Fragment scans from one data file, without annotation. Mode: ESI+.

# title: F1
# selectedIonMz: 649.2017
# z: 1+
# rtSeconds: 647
m/z  norm. int.
101.060  5028
101.096  10000
101.098  8417
101.101  7378
103.076  7595
103.078  6122
117.095  5794
133.089  5739
133.091  4700
145.124  6500
147.103  7922
176.138  4700
203.163  6778
247.193  8250
285.713  6450
311.212  5245
323.207  4864
350.242  5189
372.654  6450
381.279  6394
395.951  6667
406.752  5900
420.793  5028
426.298  7105
455.315  4753
556.868  5739
647.121  5900
647.390  6450
//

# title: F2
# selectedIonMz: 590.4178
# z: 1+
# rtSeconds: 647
m/z  norm. int.
101.061  4656
101.063  3433
101.096  3462
103.076  9404
128.081  2986
145.123  4238
145.124  10000
146.126  2717
147.103  2686
215.146  3313
215.151  4656
264.204  3403
269.211  2686
279.212  3015
302.212  2837
303.912  3374
329.897  2776
332.252  3044
348.195  2478
358.912  3999
358.981  2598
363.279  2717
373.280  2896
424.805  2537
529.538  2656
531.354  2507
564.723  3193
588.882  2896
//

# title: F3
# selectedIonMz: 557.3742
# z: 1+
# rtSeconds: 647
m/z  norm. int.
103.078  4861
145.081  6411
145.090  3481
145.124  5249
145.126  4033
148.106  4475
157.124  4419
175.137  7622
200.125  8564
203.131  6245
213.109  4033
229.144  4475
229.147  5913
255.190  6738
258.165  5913
263.183  3315
276.191  4531
316.211  5303
324.000  10000
327.211  5747
333.229  4033
349.869  3647
371.207  6465
408.309  3701
420.281  3481
453.308  3206
502.361  3315
542.011  7681
//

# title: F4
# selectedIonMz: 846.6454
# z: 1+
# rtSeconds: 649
m/z  norm. int.
101.098  2272
115.077  1932
115.114  10000
117.096  2793
125.137  1697
134.092  1305
145.151  2455
173.154  1619
173.156  3655
174.164  1279
204.166  2350
219.161  1775
233.174  1149
289.239  1332
335.243  1646
423.169  1749
437.005  1436
620.893  1488
714.339  1541
765.531  1305
771.423  1488
773.501  1305
818.432  1462
844.524  2455
846.642  4309
846.647  5249
846.651  8066
846.656  3630
//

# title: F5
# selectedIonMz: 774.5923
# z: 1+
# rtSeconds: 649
m/z  norm. int.
98.922  945
99.118  900
113.136  750
117.091  1724
117.095  914
127.150  690
133.087  975
133.089  2308
133.092  674
135.105  930
177.117  945
178.124  1334
221.182  870
494.212  765
559.859  540
587.399  945
596.306  690
599.308  630
679.491  809
685.390  809
685.419  1019
699.419  795
757.568  630
772.609  540
774.582  2264
774.587  4739
774.596  5757
774.600  10000
//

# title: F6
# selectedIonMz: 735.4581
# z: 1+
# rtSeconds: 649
m/z  norm. int.
102.068  4060
113.134  2479
133.087  3375
161.119  2905
175.152  2009
189.149  3120
220.135  4403
264.189  5725
357.032  4615
424.245  2136
484.254  2436
558.297  2307
586.331  2223
635.468  2735
655.489  2564
655.497  8078
655.501  10000
655.505  3290
655.509  2650
655.517  2905
656.412  2820
664.367  2608
678.494  2436
695.388  2136
733.796  2905
735.454  2051
735.458  2394
735.467  4403
//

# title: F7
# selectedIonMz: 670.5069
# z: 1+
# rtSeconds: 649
m/z  norm. int.
109.101  157
113.131  281
123.118  214
133.085  165
133.087  255
133.089  650
177.117  153
265.168  218
283.261  247
283.264  1447
283.267  1517
283.269  1257
284.267  206
284.270  305
542.261  153
620.365  167
653.484  1625
653.488  1198
653.492  704
653.496  396
654.486  839
654.490  466
654.498  308
655.489  284
670.503  1520
670.508  2559
670.512  10000
670.516  9106
//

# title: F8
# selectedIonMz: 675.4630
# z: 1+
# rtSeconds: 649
m/z  norm. int.
465.252  95
572.633  149
625.354  63
641.397  65
675.468  10000
//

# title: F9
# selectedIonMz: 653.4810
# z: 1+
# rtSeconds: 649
m/z  norm. int.
103.079  332
133.087  1118
133.089  525
177.115  695
215.125  336
242.111  400
283.261  1587
283.264  10000
283.267  9077
283.269  3762
284.265  718
284.267  616
284.270  1639
284.273  499
284.275  438
285.270  404
371.319  374
415.342  378
415.345  510
449.196  521
459.371  559
459.374  351
462.258  408
504.399  484
505.248  608
581.363  348
653.484  3423
653.488  7163
//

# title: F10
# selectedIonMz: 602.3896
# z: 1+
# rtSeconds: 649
m/z  norm. int.
127.078  1763
153.056  1703
169.100  1683
187.111  2435
193.085  2278
197.098  3169
205.148  1722
215.107  2356
377.195  3367
419.248  2615
419.251  1782
451.275  2238
452.272  1901
471.298  1921
471.302  2178
511.283  4119
511.287  6851
511.290  3328
511.294  10000
511.297  4534
511.305  2773
512.291  1703
513.297  3069
513.308  2297
553.338  2615
553.342  3604
553.353  1802
554.342  2751
//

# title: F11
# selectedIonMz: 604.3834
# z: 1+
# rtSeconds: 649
m/z  norm. int.
101.061  1964
101.096  2114
103.078  2893
121.066  2505
121.068  4377
147.102  3254
147.103  2294
162.107  2849
163.076  5547
163.078  4287
163.080  2234
177.129  7349
177.132  6611
207.103  3418
263.160  1919
263.165  2654
263.168  5801
263.170  2444
352.244  1769
395.269  2429
475.231  4109
475.238  4438
531.296  2144
531.303  1785
604.379  2114
604.383  10000
604.387  7705
604.391  2505
//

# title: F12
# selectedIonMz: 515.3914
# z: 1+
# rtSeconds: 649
m/z  norm. int.
118.125  2460
127.148  1746
133.107  4443
147.086  2421
159.069  2380
166.099  2380
179.110  1865
189.090  3533
197.076  2581
207.106  2024
297.135  2698
309.172  3611
329.177  3572
337.242  2937
355.281  3611
366.236  2262
380.292  4326
411.268  1825
423.276  1904
425.249  6348
425.255  2500
439.294  2063
439.304  3850
439.310  3215
467.303  2739
475.079  2262
515.390  10000
515.397  2063
//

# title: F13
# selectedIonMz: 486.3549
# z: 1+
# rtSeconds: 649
m/z  norm. int.
107.028  2710
109.025  335
113.134  244
133.089  197
151.055  533
169.197  211
177.113  331
195.080  937
196.083  193
197.080  264
213.224  311
239.106  224
257.119  130
257.249  787
283.136  142
301.144  1780
301.279  549
302.146  271
303.136  184
303.147  160
469.331  2456
470.335  543
471.326  714
486.357  10000
//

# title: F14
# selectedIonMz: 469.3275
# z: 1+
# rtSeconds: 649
m/z  norm. int.
97.102  3472
97.104  1984
99.117  3306
107.026  9258
107.028  10000
111.116  1364
121.101  2396
127.151  1653
133.087  3347
151.049  1157
151.053  2067
151.055  6279
151.057  5620
165.007  454
170.199  1984
177.115  1570
194.954  413
197.085  2603
213.224  2561
215.105  2976
301.147  2644
303.122  1116
393.260  3306
393.267  1074
425.255  496
435.351  1447
469.328  3843
//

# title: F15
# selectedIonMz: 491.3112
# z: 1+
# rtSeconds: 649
m/z  norm. int.
109.070  97
112.054  123
297.276  131
303.141  138
304.144  114
405.275  87
473.338  128
491.311  7446
491.315  10000
491.318  2350
//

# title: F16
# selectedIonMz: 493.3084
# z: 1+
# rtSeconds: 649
m/z  norm. int.
196.083  737
381.174  597
405.326  562
405.351  456
411.095  632
413.328  1415
449.390  339
491.311  1578
491.318  2749
493.310  10000
//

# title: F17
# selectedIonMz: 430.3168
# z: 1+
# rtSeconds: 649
m/z  norm. int.
107.087  5615
108.092  883
109.103  883
111.048  1072
111.083  981
117.072  1072
119.085  1223
121.066  1034
135.083  9653
163.074  2144
163.078  3818
171.103  762
181.088  4739
209.082  724
237.153  3818
238.154  861
255.162  2158
283.155  1857
284.150  755
311.226  10000
312.230  1970
339.222  4785
340.224  2302
//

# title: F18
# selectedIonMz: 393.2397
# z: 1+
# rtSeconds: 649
m/z  norm. int.
98.963  3083
99.046  1456
105.070  1245
116.987  2871
119.090  1245
125.990  1754
126.970  3862
126.980  1174
128.064  2065
143.004  1627
152.997  1428
160.976  1344
170.998  2617
173.010  1952
174.995  1711
195.069  1259
215.065  1174
257.107  1838
310.170  1514
313.166  6562
313.169  10000
313.175  4385
313.177  4258
331.184  2278
354.201  1273
393.239  1726
393.242  2561
393.245  3337
//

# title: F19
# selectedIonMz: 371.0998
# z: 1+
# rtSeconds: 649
m/z  norm. int.
134.017  2111
147.067  2703
148.040  3186
151.006  1593
167.058  3000
222.944  1704
239.150  3037
250.984  3296
266.999  2742
267.001  5928
267.004  1777
267.996  2111
268.007  2222
269.004  2703
281.055  2111
287.876  1333
289.955  1666
339.047  1963
355.064  3667
355.067  3740
355.070  3999
355.073  10000
355.076  2629
355.079  5000
356.074  4111
357.062  4333
371.100  2629
371.103  1888
//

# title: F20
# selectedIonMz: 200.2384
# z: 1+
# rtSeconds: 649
m/z  norm. int.
116.144  2791
116.146  728
116.149  1335
200.236  1852
200.239  7632
200.241  10000
//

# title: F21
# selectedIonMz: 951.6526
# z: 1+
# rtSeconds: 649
m/z  norm. int.
101.101  3770
103.076  3662
103.078  7378
103.099  5791
117.055  3879
133.087  7705
133.089  4536
145.126  3989
158.128  4700
159.135  3879
177.115  3115
177.117  3606
179.116  3606
189.151  3662
198.149  3662
213.111  3115
541.385  3115
690.446  2896
818.487  2896
915.583  3879
917.516  4207
935.805  3333
947.687  3225
949.731  3225
951.646  5791
951.656  6831
951.660  4590
951.665  10000
//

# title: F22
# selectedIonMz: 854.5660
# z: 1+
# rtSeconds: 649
m/z  norm. int.
101.096  4272
101.098  10000
102.068  2756
103.078  5234
115.074  2600
133.087  8237
133.089  4519
133.102  2322
138.097  3345
144.077  2725
145.121  2632
145.123  2322
145.126  4707
147.102  2539
151.074  2384
177.121  2693
205.150  2198
281.191  2786
324.222  2229
383.761  2291
390.258  3003
390.267  2198
396.281  2693
642.951  2664
665.961  2354
851.910  2354
852.575  2817
852.925  2322
//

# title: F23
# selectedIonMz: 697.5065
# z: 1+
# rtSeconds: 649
m/z  norm. int.
101.025  2428
125.096  3003
132.104  3086
134.092  2510
147.103  2263
177.115  3003
221.137  2222
283.264  2305
283.267  2346
283.269  10000
284.275  4568
309.188  1605
311.301  1729
315.149  2593
360.192  2593
360.204  2346
415.348  1934
538.312  2181
553.331  1893
556.346  2305
595.369  1729
595.465  2181
681.494  2756
695.396  2964
695.405  1934
697.503  2098
697.511  4773
697.515  1729
//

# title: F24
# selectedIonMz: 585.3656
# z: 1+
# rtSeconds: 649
m/z  norm. int.
186.092  1024
193.090  1559
214.088  1321
216.107  1219
283.264  939
306.101  3191
316.154  1209
362.165  3696
363.167  2169
397.225  2832
436.235  2561
437.236  2482
437.243  2285
492.300  10000
493.303  7041
494.297  1235
494.311  2015
566.369  1119
567.381  1044
567.448  1235
//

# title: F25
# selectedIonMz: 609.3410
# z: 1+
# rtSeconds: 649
m/z  norm. int.
101.061  4534
109.076  5234
116.072  4534
127.080  4534
133.087  9243
133.089  10000
145.121  4941
147.102  6919
147.105  5405
175.135  5347
191.132  4360
198.135  6104
212.150  5522
212.160  5347
249.175  5464
278.713  6685
293.204  5000
305.197  4478
307.233  4360
310.886  5059
315.739  4592
389.275  5933
401.792  4478
411.044  6045
411.297  4534
468.346  5640
481.352  4419
609.343  4827
//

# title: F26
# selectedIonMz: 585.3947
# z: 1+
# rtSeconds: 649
m/z  norm. int.
101.098  10000
101.099  4690
103.078  3918
109.076  4277
145.126  5620
147.103  5156
157.104  4795
179.127  5308
180.109  4072
186.127  5054
193.136  3813
200.147  4741
216.137  5103
233.174  4124
233.818  4846
237.160  4124
288.198  4536
293.187  4485
298.179  3813
325.885  4639
342.694  4949
353.746  3813
471.185  3918
478.340  3867
529.378  4072
537.326  4175
577.741  4331
583.426  6084
//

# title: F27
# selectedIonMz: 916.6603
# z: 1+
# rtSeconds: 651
m/z  norm. int.
109.103  1531
113.062  2281
121.104  2063
129.094  2156
130.161  1843
131.073  3218
133.087  4595
133.089  10000
133.092  1531
142.062  2905
143.108  2312
157.126  2031
200.241  1531
201.080  2312
208.221  2031
215.132  2344
215.260  2438
309.280  2500
309.283  2500
715.294  1500
741.445  1250
755.365  3188
822.438  2250
828.490  2063
838.500  2000
914.522  3125
916.659  3000
916.664  1625
//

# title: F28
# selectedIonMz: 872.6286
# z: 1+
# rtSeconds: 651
m/z  norm. int.
102.069  2156
109.101  1324
115.077  1663
117.093  3455
124.047  1324
131.073  2363
133.083  1948
133.089  5015
137.100  1870
147.103  1923
163.153  2260
203.167  2494
204.042  1506
264.238  1818
309.275  2156
405.237  1377
569.875  2625
636.328  1013
679.540  1195
789.430  1481
798.461  935
856.598  1792
870.483  1324
870.506  987
872.625  3325
872.629  10000
872.634  7612
872.638  3274
//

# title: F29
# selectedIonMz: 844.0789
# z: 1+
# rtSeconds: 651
m/z  norm. int.
101.096  3596
101.098  6982
101.099  4421
103.076  5845
103.078  3264
115.079  2749
117.095  2520
129.096  1963
131.109  1901
133.085  2438
133.089  3823
145.123  4670
145.124  5288
145.126  10000
145.128  1984
145.130  2935
147.086  1921
147.103  5103
159.145  1880
189.151  1921
203.167  3801
301.729  1859
439.284  1674
841.587  2004
841.596  2252
842.119  2954
842.123  4607
844.087  2749
//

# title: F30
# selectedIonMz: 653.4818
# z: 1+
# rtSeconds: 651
m/z  norm. int.
119.088  2822
133.087  3494
255.233  2966
283.264  3972
283.267  10000
284.267  2966
284.273  9282
284.275  3396
328.295  2917
406.195  2776
462.251  5405
462.258  2776
463.250  2345
490.216  4067
495.260  2822
549.320  2488
561.333  2776
564.321  2393
573.453  2488
578.334  2488
578.357  2488
579.338  2393
580.346  2632
580.358  2917
653.476  5356
653.480  2345
653.484  8853
653.488  3923
//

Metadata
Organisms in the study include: Penicillium atramentosum, Vibrio cholerae O1 biovar El Tor
Instrument: timsTOF fleX
Preparation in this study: LC-TIMS-MS/MS and MALDI-TIMS-qTOF imaging on a timsTOF fleX; samples at 1 mg/mL in methanol.
Method: timsTOF fleX
Project: TIMSCONVERT Raw Data LC-TIMS-MS/MS MALDI-TIMS-qTOF-DD MAALDI-TIMS-qTOF-IMS
Tags: timsconvert, penicillium, vibrio cholerae
